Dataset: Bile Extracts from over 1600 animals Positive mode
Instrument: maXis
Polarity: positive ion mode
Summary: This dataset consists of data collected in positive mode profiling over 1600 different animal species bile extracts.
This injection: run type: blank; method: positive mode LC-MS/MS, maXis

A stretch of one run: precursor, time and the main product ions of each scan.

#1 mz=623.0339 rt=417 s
540.004 ... 999
623.033 ... 879
477.988 ... 429
558.015 ... 396
393.974 ... 263
475.992 ... 259
455.987 ... 216
415.967 ... 129
413.971 ... 124
541.004 ... 112
331.952 ... 103
351.950 ... 88
125.993 ... 83
457.986 ... 74
416.960 ... 70
373.961 ... 68
352.933 ... 67
291.940 ... 65
311.940 ... 61
539.885 ... 60
371.965 ... 56
248.972 ... 55
274.922 ... 54
329.958 ... 51
349.963 ... 50
333.936 ... 44
269.931 ... 44
289.947 ... 43
478.993 ... 42
559.006 ... 42
476.982 ... 41
267.941 ... 39
309.949 ... 37
292.928 ... 36
290.010 ... 36
285.947 ... 35

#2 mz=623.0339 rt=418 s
623.031 ... 999
540.005 ... 984
477.986 ... 367
558.007 ... 300
393.967 ... 278
475.997 ... 223
455.985 ... 210
413.966 ... 182
331.952 ... 172
415.970 ... 149
351.965 ... 104
541.009 ... 86
540.969 ... 78
457.971 ... 78
289.949 ... 77
291.943 ... 68
204.976 ... 65
395.954 ... 62
353.962 ... 57
329.950 ... 54
247.931 ... 53
290.927 ... 53
478.969 ... 48
311.944 ... 47
333.955 ... 47
416.959 ... 47
354.926 ... 46
542.010 ... 43
245.937 ... 43
309.940 ... 42
557.908 ... 42
274.927 ... 40
352.940 ... 39
559.031 ... 38
373.964 ... 38
269.936 ... 37

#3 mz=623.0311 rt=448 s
540.010 ... 999
623.028 ... 865
477.991 ... 326
558.019 ... 321
475.995 ... 233
393.968 ... 220
331.956 ... 174
455.992 ... 169
415.972 ... 130
413.972 ... 126
289.943 ... 123
541.001 ... 87
291.944 ... 86
478.986 ... 85
477.928 ... 72
269.933 ... 71
457.984 ... 63
351.959 ... 62
395.968 ... 58
288.933 ... 57
309.948 ... 55
539.895 ... 53
333.949 ... 49
250.914 ... 48
267.935 ... 47
493.999 ... 46
496.000 ... 44
125.990 ... 42
290.909 ... 42
351.922 ... 41
475.899 ... 40
248.969 ... 40
416.964 ... 40
287.949 ... 39
411.988 ... 37
394.959 ... 36

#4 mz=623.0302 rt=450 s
540.007 ... 999
623.032 ... 803
477.987 ... 373
475.994 ... 282
558.011 ... 273
455.986 ... 253
393.971 ... 164
331.956 ... 142
415.969 ... 138
413.973 ... 129
351.968 ... 103
541.003 ... 90
371.980 ... 82
289.941 ... 74
290.923 ... 72
411.980 ... 72
287.953 ... 71
373.962 ... 67
311.952 ... 67
478.990 ... 65
494.000 ... 62
352.952 ... 62
457.989 ... 61
393.924 ... 59
413.912 ... 59
269.934 ... 57
395.966 ... 53
349.966 ... 52
333.951 ... 50
267.933 ... 49
329.963 ... 48
206.968 ... 48
539.894 ... 48
394.979 ... 46
245.929 ... 46
557.937 ... 45

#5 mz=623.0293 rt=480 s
540.009 ... 999
623.032 ... 901
477.988 ... 481
393.972 ... 306
558.020 ... 296
455.987 ... 177
475.998 ... 169
541.004 ... 151
413.957 ... 150
125.987 ... 144
331.951 ... 133
415.978 ... 133
354.942 ... 115
395.966 ... 98
353.952 ... 94
494.000 ... 85
204.976 ... 79
329.967 ... 79
289.937 ... 78
351.959 ... 78
309.947 ... 72
287.949 ... 72
478.982 ... 72
349.958 ... 69
411.979 ... 69
557.900 ... 69
414.960 ... 67
416.954 ... 64
270.920 ... 63
245.930 ... 62
206.970 ... 61
602.021 ... 61
329.936 ... 60
373.973 ... 60
457.975 ... 59
291.940 ... 57

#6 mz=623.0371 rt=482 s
540.005 ... 999
623.032 ... 841
475.996 ... 398
558.014 ... 378
477.990 ... 366
455.994 ... 285
393.966 ... 240
331.960 ... 183
413.975 ... 143
541.015 ... 125
415.962 ... 102
329.962 ... 90
351.959 ... 89
354.935 ... 87
457.995 ... 83
395.955 ... 81
290.922 ... 78
457.960 ... 76
274.927 ... 74
289.932 ... 69
125.995 ... 68
478.992 ... 68
391.957 ... 67
269.917 ... 62
435.992 ... 62
371.951 ... 61
248.918 ... 59
373.962 ... 59
416.944 ... 59
206.967 ... 54
476.998 ... 51
125.980 ... 51
414.958 ... 50
353.942 ... 49
539.845 ... 47
267.942 ... 47

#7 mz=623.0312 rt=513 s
623.031 ... 999
540.003 ... 786
558.017 ... 419
477.986 ... 349
455.982 ... 224
226.947 ... 211
393.967 ... 203
475.994 ... 200
331.956 ... 163
540.998 ... 148
289.943 ... 140
216.920 ... 106
477.928 ... 104
457.981 ... 102
332.938 ... 99
200.945 ... 92
415.959 ... 92
291.936 ... 88
333.937 ... 88
493.974 ... 82
290.919 ... 79
456.958 ... 78
413.976 ... 75
478.978 ... 73
559.039 ... 69
416.959 ... 68
125.991 ... 66
373.958 ... 63
557.957 ... 63
329.953 ... 61
291.999 ... 60
353.951 ... 60
394.963 ... 60
269.924 ... 57
204.977 ... 55
248.974 ... 54

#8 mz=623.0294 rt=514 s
540.007 ... 999
623.029 ... 864
477.988 ... 445
393.977 ... 413
475.987 ... 338
558.007 ... 293
331.957 ... 268
415.977 ... 249
413.963 ... 168
158.962 ... 166
216.920 ... 155
351.957 ... 139
541.014 ... 139
269.939 ... 121
243.945 ... 116
291.944 ... 112
287.940 ... 109
226.948 ... 108
455.982 ... 108
353.962 ... 102
479.005 ... 99
200.960 ... 98
288.939 ... 91
455.937 ... 86
290.923 ... 84
457.981 ... 83
289.940 ... 81
332.931 ... 79
329.947 ... 78
184.896 ... 72
478.972 ... 68
191.949 ... 68
168.003 ... 66
206.969 ... 64
333.923 ... 63
245.936 ... 62

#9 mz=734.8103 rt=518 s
184.072 ... 999
185.076 ... 154
200.954 ... 154
158.965 ... 98
135.001 ... 62
226.943 ... 50
226.911 ... 44
336.917 ... 37
216.918 ... 33

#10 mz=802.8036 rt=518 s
184.073 ... 999
226.951 ... 372
200.952 ... 339
185.080 ... 162
158.962 ... 129
260.929 ... 103
216.924 ... 94
326.893 ... 93
270.977 ... 92
336.931 ... 88
394.888 ... 76
135.006 ... 75
244.978 ... 74
296.979 ... 69
362.920 ... 63
186.072 ... 59
265.240 ... 56
175.033 ... 51
197.096 ... 51

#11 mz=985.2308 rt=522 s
985.239 ... 999
226.953 ... 281
200.952 ... 183
216.926 ... 169
158.961 ... 122
239.093 ... 107
299.062 ... 81
270.986 ... 78
240.095 ... 71
355.060 ... 69
360.020 ... 61
462.824 ... 60
615.850 ... 57
378.883 ... 57
514.890 ... 57
362.929 ... 56
358.065 ... 56
437.183 ... 55
582.880 ... 51
167.052 ... 47
432.087 ... 46
184.068 ... 45
310.930 ... 45
429.095 ... 45
634.835 ... 42
356.060 ... 41
573.679 ... 40
158.992 ... 39
352.893 ... 39
694.525 ... 39

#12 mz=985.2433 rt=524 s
985.243 ... 999
226.951 ... 284
336.915 ... 130
158.966 ... 95
216.922 ... 85
310.926 ... 82
472.906 ... 81
429.099 ... 76
200.957 ... 75
270.963 ... 73
722.541 ... 67
294.942 ... 65
301.059 ... 65
368.878 ... 62
301.020 ... 61
359.042 ... 59
158.926 ... 58
341.013 ... 57
574.875 ... 56
448.949 ... 54
506.815 ... 53
478.859 ... 51
781.627 ... 50
159.963 ... 49
169.046 ... 49
379.910 ... 49
410.836 ... 48
722.452 ... 48
356.067 ... 48
359.071 ... 47
318.862 ... 46
239.083 ... 46
361.003 ... 46
286.892 ... 45
299.064 ... 44
456.851 ... 44
